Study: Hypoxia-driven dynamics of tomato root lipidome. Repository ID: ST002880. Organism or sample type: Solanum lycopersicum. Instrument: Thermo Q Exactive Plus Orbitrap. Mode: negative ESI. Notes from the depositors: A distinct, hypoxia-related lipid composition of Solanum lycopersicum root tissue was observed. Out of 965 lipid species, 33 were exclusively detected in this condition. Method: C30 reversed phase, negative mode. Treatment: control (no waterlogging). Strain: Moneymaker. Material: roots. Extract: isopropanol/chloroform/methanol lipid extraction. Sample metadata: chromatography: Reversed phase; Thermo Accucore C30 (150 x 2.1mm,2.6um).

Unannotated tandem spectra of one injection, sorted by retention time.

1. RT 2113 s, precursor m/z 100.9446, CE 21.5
100.9445(999),57.0193(19),55.0043(19)

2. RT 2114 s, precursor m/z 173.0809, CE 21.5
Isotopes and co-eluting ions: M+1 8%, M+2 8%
173.0809(999),111.0800(525),71.0969(307),112.9842(253),78.9531(206),71.1009(202),116.9274(102),76.9574(89),89.9007(79),147.8310(66),155.8890(65)

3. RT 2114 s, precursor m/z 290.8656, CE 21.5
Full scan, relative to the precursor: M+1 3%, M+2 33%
258.8755(999),164.8879(107),290.8652(41)

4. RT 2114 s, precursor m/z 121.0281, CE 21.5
121.0281(999),71.0963(160),71.1004(113),74.0431(44)

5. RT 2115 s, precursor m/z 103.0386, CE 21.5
57.0331(999),59.0486(234),103.0384(193),99.0812(67)

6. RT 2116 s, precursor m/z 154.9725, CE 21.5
112.9842(999),60.9856(267),68.9942(187),58.9899(118)

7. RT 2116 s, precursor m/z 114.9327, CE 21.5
114.9327(999),68.9942(864),99.9242(373),97.9300(79),81.9143(48)

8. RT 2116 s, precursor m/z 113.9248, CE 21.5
68.9942(999),69.9976(919),113.9249(249),70.9355(85),59.0487(56)

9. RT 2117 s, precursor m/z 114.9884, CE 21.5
68.9942(999),99.9243(728),97.9297(135),114.9884(117)

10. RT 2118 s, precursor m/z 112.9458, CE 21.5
68.9942(999)

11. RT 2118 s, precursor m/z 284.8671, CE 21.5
252.8769(999),112.9842(164),158.8897(95)

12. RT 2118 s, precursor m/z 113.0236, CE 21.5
68.9942(999)

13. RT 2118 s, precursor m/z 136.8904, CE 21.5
136.8904(999),69.9705(267),93.0333(167),93.0443(126),123.0527(28)

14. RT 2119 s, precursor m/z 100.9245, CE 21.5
100.9245(999),71.0978(115),71.0925(45),87.8744(29),74.8849(26)

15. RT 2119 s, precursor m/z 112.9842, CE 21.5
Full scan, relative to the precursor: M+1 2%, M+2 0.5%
68.9942(999),112.9842(106)

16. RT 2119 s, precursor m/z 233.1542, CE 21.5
233.1542(999),201.9399(263),200.9395(255),138.9990(223),112.9840(118),188.9417(94),159.8927(72),157.8841(67),158.8919(67),165.0178(29),83.0491(20)

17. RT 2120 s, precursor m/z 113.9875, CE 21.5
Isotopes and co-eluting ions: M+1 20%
68.9942(999),69.9976(895),113.9876(180),59.0486(57)

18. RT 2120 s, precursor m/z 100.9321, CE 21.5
100.9320(999),100.9446(814),100.9244(550),99.9243(301)

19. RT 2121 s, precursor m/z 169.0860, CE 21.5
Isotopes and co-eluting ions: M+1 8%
125.0958(999),70.0805(371),169.0860(273),71.0486(98),158.9086(48),134.8652(45),97.0636(44),125.0592(43),153.0754(41),108.9082(41),134.8935(41)

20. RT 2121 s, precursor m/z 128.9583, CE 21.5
71.0959(999),85.0278(948),71.0995(633),97.1247(276),71.0888(258)

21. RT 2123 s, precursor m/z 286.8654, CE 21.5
254.8752(999),70.8998(216),160.8869(89)

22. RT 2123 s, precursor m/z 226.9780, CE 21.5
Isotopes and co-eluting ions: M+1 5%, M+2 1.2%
112.9841(999),68.9942(81)

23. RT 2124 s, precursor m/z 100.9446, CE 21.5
100.9445(999),70.8858(105),59.8911(18)

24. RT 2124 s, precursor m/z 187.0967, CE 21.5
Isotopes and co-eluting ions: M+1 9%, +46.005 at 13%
68.9913(999),187.0967(922),159.8930(474),125.0957(369),158.8919(283),143.8978(264),142.8969(224),99.9241(76),115.9194(55),59.0123(54),100.9321(52),158.9133(41)

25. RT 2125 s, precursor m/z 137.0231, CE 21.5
93.0328(999),137.0233(875),93.0442(790),58.0676(193),69.9279(173)

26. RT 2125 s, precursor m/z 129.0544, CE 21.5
71.0927(999),71.0973(922),71.1005(844),85.0279(821),61.9867(756),129.0540(595)

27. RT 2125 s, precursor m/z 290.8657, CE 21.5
258.8756(999),164.8877(112),70.0649(59),70.0692(56)

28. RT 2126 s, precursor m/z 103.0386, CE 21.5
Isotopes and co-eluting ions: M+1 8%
57.0331(999),103.0384(159),59.0487(157)

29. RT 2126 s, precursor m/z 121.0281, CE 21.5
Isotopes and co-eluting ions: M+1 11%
121.0281(999),69.5061(565),97.2667(67),69.1604(38),63.7316(29)

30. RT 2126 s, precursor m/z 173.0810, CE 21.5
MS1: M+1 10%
173.0811(999),111.0799(624),71.0951(267),112.9840(252),71.0991(213),76.9575(120),78.9529(99),99.9239(85),100.9519(80),71.1023(75)
